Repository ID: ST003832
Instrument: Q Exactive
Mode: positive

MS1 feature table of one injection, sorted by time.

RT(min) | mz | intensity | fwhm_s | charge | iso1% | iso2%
9.59 | 238.045 | 5.1e5 | 6 | - | - | -
9.59 | 250.092 | 3.7e5 | 20 | - | - | -
9.59 | 148.049 | 2.2e5 | 16 | - | - | -
9.59 | 251.185 | 1.2e5 | 25 | - | - | -
9.61 | 267.097 | 1.6e5 | 12 | - | - | -
9.64 | 399.129 | 5.8e5 | 6 | - | - | -
9.64 | 85.028 | 4.0e5 | 15 | - | - | -
9.64 | 491.156 | 2.5e5 | 6 | - | - | -
9.64 | 80.973 | 2.4e5 | 7 | - | - | -
9.66 | 184.095 | 3.9e5 | 16 | - | - | -
9.66 | 353.108 | 2.5e5 | 16 | - | - | -
9.66 | 353.095 | 1.9e5 | 15 | - | - | -
9.66 | 71.072 | 1.7e5 | 19 | - | - | -
9.69 | 166.026 | 3.7e5 | 13 | - | - | -
9.69 | 551.209 | 3.2e5 | 13 | - | - | -
9.69 | 446.068 | 2.3e5 | 28 | - | - | -
9.69 | 551.158 | 2.1e5 | 16 | - | - | -
9.71 | 80.973 | 4.5e5 | 7 | - | - | -
9.71 | 572.186 | 4.3e5 | 13 | - | - | -
9.71 | 184.337 | 3.6e5 | 18 | - | - | -
9.71 | 265.111 | 3.2e5 | 61 | - | - | -
9.71 | 151.068 | 2.6e5 | 16 | - | - | -
9.71 | 166.063 | 2.2e5 | 19 | - | - | -
9.74 | 71.073 | 5.2e5 | 18 | - | - | -
9.74 | 367.114 | 4.4e5 | 19 | - | - | -
9.74 | 480.653 | 1.9e5 | 15 | - | - | -
9.74 | 150.061 | 1.6e5 | 16 | - | - | -
9.76 | 378.123 | 3.4e5 | 13 | - | - | -
9.76 | 733.270 | 2.7e5 | 7 | - | - | -
9.79 | 184.050 | 4.8e5 | 7 | - | - | -
9.79 | 183.810 | 3.2e5 | 15 | - | - | -
9.79 | 286.590 | 1.5e5 | 18 | - | - | -
9.81 | 184.100 | 4.7e5 | 15 | - | - | -
9.81 | 295.113 | 1.2e5 | 27 | - | - | -
9.83 | 91.783 | 1.3e5 | 16 | - | - | -
9.83 | 449.087 | 1.1e5 | 13 | - | - | -
9.86 | 297.588 | 2.2e5 | 15 | - | - | -
9.86 | 420.331 | 1.8e5 | 132 | - | - | -
9.86 | 90.091 | 1.6e5 | 46 | - | - | -
9.86 | 337.134 | 1.3e5 | 9 | - | - | -
9.86 | 441.162 | 1.2e5 | 9 | - | - | -
9.86 | 185.091 | 1.1e5 | 15 | - | - | -
9.86 | 81.045 | 1.0e5 | 70 | - | - | -
9.86 | 95.060 | 8.9e4 | 12 | - | - | -
9.88 | 319.222 | 4.1e5 | 79 | - | - | -
9.88 | 414.104 | 2.2e5 | 27 | - | - | -
9.88 | 573.139 | 2.0e5 | 10 | - | - | -
9.88 | 345.105 | 1.1e5 | 9 | - | - | -
9.91 | 184.137 | 4.7e5 | 22 | - | - | -
9.91 | 116.034 | 3.3e5 | 7 | - | - | -
9.91 | 336.139 | 1.7e5 | 12 | - | - | -
9.91 | 74.024 | 1.5e5 | 16 | - | - | -
9.91 | 92.046 | 9.5e4 | 9 | - | - | -
9.91 | 111.055 | 9.3e4 | 10 | - | - | -
9.91 | 129.102 | 8.5e4 | 22 | - | - | -
9.91 | 425.044 | 6.9e4 | 13 | - | - | -
9.93 | 263.049 | 2.3e5 | 44 | - | - | -
9.93 | 361.057 | 1.4e5 | 9 | - | - | -
9.93 | 166.097 | 1.2e5 | 7 | - | - | -
9.93 | 171.138 | 1.0e5 | 24 | - | - | -
9.93 | 461.358 | 8.8e4 | 10 | - | - | -
9.93 | 132.102 | 8.6e4 | 52 | - | - | -
9.96 | 88.039 | 5.8e5 | 13 | - | - | -
9.96 | 80.973 | 1.6e5 | 9 | - | - | -
9.96 | 74.096 | 1.4e5 | 24 | - | - | -
9.96 | 234.097 | 9.6e4 | 15 | - | - | -
9.96 | 358.121 | 9.3e4 | 4 | - | - | -
9.98 | 167.075 | 3.3e5 | 7 | - | - | -
9.98 | 561.134 | 1.0e5 | 7 | - | - | -
9.98 | 129.066 | 8.8e4 | 18 | - | - | -
9.98 | 298.039 | 7.9e4 | 9 | - | - | -
9.98 | 320.074 | 6.3e4 | 13 | - | - | -
10.01 | 378.068 | 5.3e5 | 10 | - | - | -
10.01 | 364.072 | 1.3e5 | 10 | - | - | -
10.01 | 386.054 | 1.2e5 | 10 | - | - | -
10.01 | 356.086 | 1.0e5 | 13 | - | - | -
10.01 | 306.058 | 8.8e4 | 7 | - | - | -
10.01 | 281.061 | 8.5e4 | 25 | - | - | -
10.01 | 128.143 | 8.2e4 | 36 | - | - | -
10.01 | 213.160 | 7.9e4 | 511 | - | - | -
10.01 | 361.086 | 6.8e4 | 6 | - | - | -
10.03 | 189.051 | 1.7e5 | 22 | - | - | -
10.03 | 271.103 | 1.3e5 | 15 | - | - | -
10.03 | 277.150 | 9.4e4 | 7 | - | - | -
10.03 | 400.050 | 9.4e4 | 12 | - | - | -
10.03 | 416.053 | 8.0e4 | 7 | - | - | -
10.03 | 399.250 | 7.5e4 | 27 | - | - | -
10.03 | 228.090 | 7.1e4 | 21 | - | - | -
10.03 | 134.081 | 6.6e4 | 6 | - | - | -
10.03 | 128.071 | 6.3e4 | 10 | - | - | -
10.03 | 264.107 | 5.7e4 | 9 | - | - | -
10.03 | 89.071 | 5.2e4 | 13 | - | - | -
10.03 | 664.115 | 4.8e4 | 10 | - | - | -
10.06 | 826.150 | 1.4e5 | 18 | 1 | 63 | -
10.06 | 398.081 | 1.3e5 | 13 | - | - | -
10.06 | 489.114 | 1.2e5 | 12 | - | - | -
10.06 | 328.125 | 7.3e4 | 7 | - | - | -
10.06 | 473.264 | 7.0e4 | 33 | - | - | -
10.06 | 237.169 | 5.3e4 | 194 | - | - | -
10.06 | 322.089 | 5.1e4 | 10 | - | - | -
